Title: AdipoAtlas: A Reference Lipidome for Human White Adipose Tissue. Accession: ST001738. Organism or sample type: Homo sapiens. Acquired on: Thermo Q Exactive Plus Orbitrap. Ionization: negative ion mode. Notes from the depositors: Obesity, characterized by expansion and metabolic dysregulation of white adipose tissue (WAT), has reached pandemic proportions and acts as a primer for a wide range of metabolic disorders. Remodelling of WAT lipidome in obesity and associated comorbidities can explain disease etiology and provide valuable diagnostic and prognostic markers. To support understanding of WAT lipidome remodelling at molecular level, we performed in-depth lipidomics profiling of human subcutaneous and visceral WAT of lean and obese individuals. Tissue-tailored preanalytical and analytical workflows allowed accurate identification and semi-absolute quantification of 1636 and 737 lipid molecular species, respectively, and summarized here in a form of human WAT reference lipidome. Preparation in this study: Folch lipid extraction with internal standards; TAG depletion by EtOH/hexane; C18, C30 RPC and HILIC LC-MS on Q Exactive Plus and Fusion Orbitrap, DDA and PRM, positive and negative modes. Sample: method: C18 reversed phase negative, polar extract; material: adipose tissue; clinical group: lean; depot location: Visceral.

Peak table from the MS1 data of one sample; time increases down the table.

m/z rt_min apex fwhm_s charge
112.988 1.04 2.3e5 9 -
444.094 1.04 1.2e5 6 -
826.854 1.04 8.5e4 6 -
1122.767 1.04 7.2e4 9 -
139.897 1.04 6.9e4 5 -
446.092 1.04 6.9e4 5 -
143.035 1.04 5.5e4 19 -
894.841 1.04 5.0e4 9 -
822.341 1.04 4.6e4 4 -
619.396 1.04 4.1e4 7 -
155.035 1.04 4.0e4 18 -
418.933 1.04 3.5e4 4 -
191.931 1.04 3.4e4 3 -
928.835 1.05 1.4e5 11 -
174.899 1.05 1.2e5 7 -
885.811 1.05 3.7e4 3 -
133.012 1.05 3.6e4 5 -
821.839 1.06 9.5e4 10 -
136.034 1.06 5.3e4 13 -
1132.796 1.06 4.4e4 8 -
962.829 1.06 4.3e4 4 -
133.051 1.06 4.3e4 12 -
135.011 1.06 4.2e4 17 -
218.848 1.06 3.4e4 7 -
158.015 1.06 3.4e4 8 -
204.124 1.07 3.2e5 13 1
103.040 1.07 2.2e5 13 -
232.057 1.07 8.0e4 10 -
169.051 1.07 5.4e4 16 -
176.896 1.07 5.1e4 11 -
138.056 1.07 4.8e4 12 -
189.077 1.07 4.7e4 12 -
253.069 1.07 4.2e4 11 -
174.002 1.07 4.0e4 8 -
159.028 1.07 3.3e4 6 -
250.130 1.07 3.2e4 4 -
213.015 1.08 3.8e5 10 -
185.043 1.08 5.9e4 9 -
179.057 1.08 5.4e4 9 -
189.058 1.08 4.4e4 8 -
230.958 1.08 3.5e4 5 -
1200.783 1.08 3.4e4 5 -
173.082 1.09 1.1e6 11 -
115.040 1.09 3.6e5 17 -
147.066 1.09 3.2e5 12 1
260.069 1.09 2.3e5 11 -
145.051 1.09 1.3e5 15 -
215.092 1.09 1.2e5 14 -
126.031 1.09 1.0e5 11 -
105.017 1.09 1.0e5 13 -
384.250 1.09 8.4e4 12 -
201.077 1.09 7.5e4 15 -
186.052 1.09 5.4e4 12 -
216.062 1.09 5.0e4 9 -
138.940 1.09 4.6e4 9 -
219.087 1.09 3.5e4 8 -
229.069 1.09 3.4e4 10 -
159.066 1.10 1.8e5 13 -
632.924 1.10 8.3e4 8 -
306.880 1.10 6.9e4 7 -
259.073 1.10 6.3e4 12 -
241.125 1.10 4.9e4 11 -
261.134 1.10 4.2e4 12 -
104.021 1.10 3.9e4 10 -
497.335 1.10 3.5e4 15 -
301.072 1.10 3.4e4 8 -
115.021 1.11 1.3e5 10 -
257.103 1.11 5.3e4 11 -
700.912 1.11 4.5e4 7 -
214.064 1.11 4.2e4 11 -
139.040 1.11 3.6e4 18 -
196.025 1.11 5.9e5 7 1
129.056 1.11 3.8e5 19 1
161.082 1.11 1.7e5 11 -
274.962 1.11 1.1e5 11 -
174.085 1.11 1.1e5 12 -
203.092 1.11 6.4e4 13 -
304.881 1.11 4.9e4 6 -
227.092 1.11 4.8e4 8 -
113.061 1.11 4.8e4 19 -
152.046 1.11 3.6e4 10 -
768.899 1.11 3.5e4 5 -
117.056 1.12 2.7e5 13 -
227.038 1.12 9.6e4 7 -
564.936 1.12 9.6e4 9 -
183.066 1.12 7.3e4 13 -
260.932 1.14 1.2e6 11 1
264.927 1.14 1.4e5 11 -
217.108 1.14 1.1e5 15 -
243.124 1.14 9.8e4 13 -
220.101 1.14 7.9e4 10 -
255.085 1.14 7.6e4 11 -
245.139 1.14 6.7e4 13 -
241.108 1.14 4.4e4 13 -
193.087 1.14 4.2e4 11 -
125.061 1.14 3.9e4 12 -
111.045 1.14 3.9e4 17 -
158.082 1.14 3.6e4 11 -
199.098 1.15 2.1e5 12 -
167.071 1.15 1.4e5 11 -
428.961 1.15 9.3e4 13 -
228.969 1.15 8.3e4 11 -
171.947 1.15 6.3e4 16 -
181.051 1.15 4.9e4 17 -
386.859 1.15 4.8e4 9 -
121.029 1.16 7.5e5 17 1
143.071 1.16 2.7e5 12 -
171.066 1.16 1.3e5 18 -
164.037 1.16 1.0e5 9 -
666.841 1.16 9.8e4 7 -
155.071 1.16 8.7e4 15 -
229.108 1.16 7.6e4 14 -
257.140 1.16 6.2e4 16 -
183.005 1.16 5.4e4 14 -
259.119 1.16 4.8e4 10 -
165.029 1.16 4.6e4 9 -
392.990 1.16 4.3e4 6 -
802.816 1.16 4.1e4 6 -
139.076 1.16 3.8e4 14 -
231.021 1.16 3.7e4 8 -
247.119 1.16 3.7e4 15 -
153.056 1.17 4.3e4 22 -
452.850 1.17 3.6e4 10 -
182.012 1.17 3.6e4 7 -
388.996 1.17 9.1e5 6 1
187.097 1.17 8.2e5 11 1
394.891 1.17 7.8e5 10 1
131.071 1.17 7.0e5 10 1
180.016 1.17 3.6e5 10 -
201.113 1.17 2.6e5 15 1
325.059 1.17 2.4e5 7 1
185.082 1.17 2.3e5 19 1
151.040 1.17 2.2e5 13 1
226.971 1.17 2.1e5 10 -
175.097 1.17 2.0e5 10 -
462.878 1.17 1.9e5 9 1
137.024 1.17 1.6e5 15 -
598.853 1.17 1.3e5 8 -
236.078 1.17 1.3e5 10 -
213.113 1.17 1.2e5 14 -
582.881 1.17 9.7e4 7 -
144.045 1.17 8.8e4 9 -
199.059 1.17 8.3e4 10 -
362.941 1.17 8.2e4 11 -
197.082 1.17 7.1e4 13 -
650.868 1.17 6.8e4 7 -
734.828 1.17 6.8e4 7 -
219.060 1.17 6.4e4 9 -
272.959 1.17 5.8e4 10 -
227.093 1.17 5.3e4 6 -
392.896 1.17 5.3e4 9 -
141.056 1.17 4.9e4 17 -
127.076 1.17 4.4e4 23 -
274.066 1.17 4.3e4 6 -
390.892 1.17 4.2e4 6 -
588.825 1.17 4.0e4 8 -
255.124 1.17 4.0e4 13 -
718.856 1.17 4.0e4 7 -
450.918 1.17 3.9e4 7 -
386.981 1.17 3.9e4 7 -
245.956 1.17 3.8e4 7 -
172.098 1.17 3.7e4 9 -
165.056 1.17 3.4e4 12 -
530.866 1.18 1.5e5 9 -
514.893 1.18 1.3e5 8 -
270.961 1.18 1.2e5 11 -
198.041 1.18 1.2e5 12 -
207.060 1.18 8.9e4 7 -
188.111 1.18 7.7e4 10 -
135.045 1.18 7.7e4 11 -
262.958 1.18 5.4e4 9 -
179.071 1.18 5.2e4 11 -
365.888 1.18 4.2e4 27 -
165.031 1.18 4.0e4 9 -
231.124 1.19 9.8e4 12 -
211.098 1.19 7.9e4 18 -
294.953 1.19 5.8e4 16 -
208.073 1.19 4.5e4 10 -
322.904 1.19 4.4e4 9 -
177.056 1.19 3.4e4 8 -
398.886 1.19 3.2e4 12 -
446.906 1.20 1.3e5 9 -
222.985 1.20 6.9e4 15 -
407.208 1.20 5.0e4 9 -
179.028 1.20 3.8e4 12 -
242.966 1.20 3.5e4 10 -
157.087 1.21 2.4e5 15 -
181.087 1.22 6.9e4 10 -
252.930 1.22 3.2e4 8 -
177.049 1.23 7.0e4 10 -
193.050 1.23 5.7e4 11 -
275.072 1.23 3.6e4 8 -
369.228 1.23 3.5e4 8 -
189.113 1.24 1.7e5 11 1
165.068 1.24 1.5e5 13 -
252.073 1.24 7.5e4 10 -
241.145 1.24 7.4e4 31 -
229.144 1.24 5.7e4 16 -
422.957 1.24 5.4e4 6 -
176.979 1.24 4.7e4 37 -
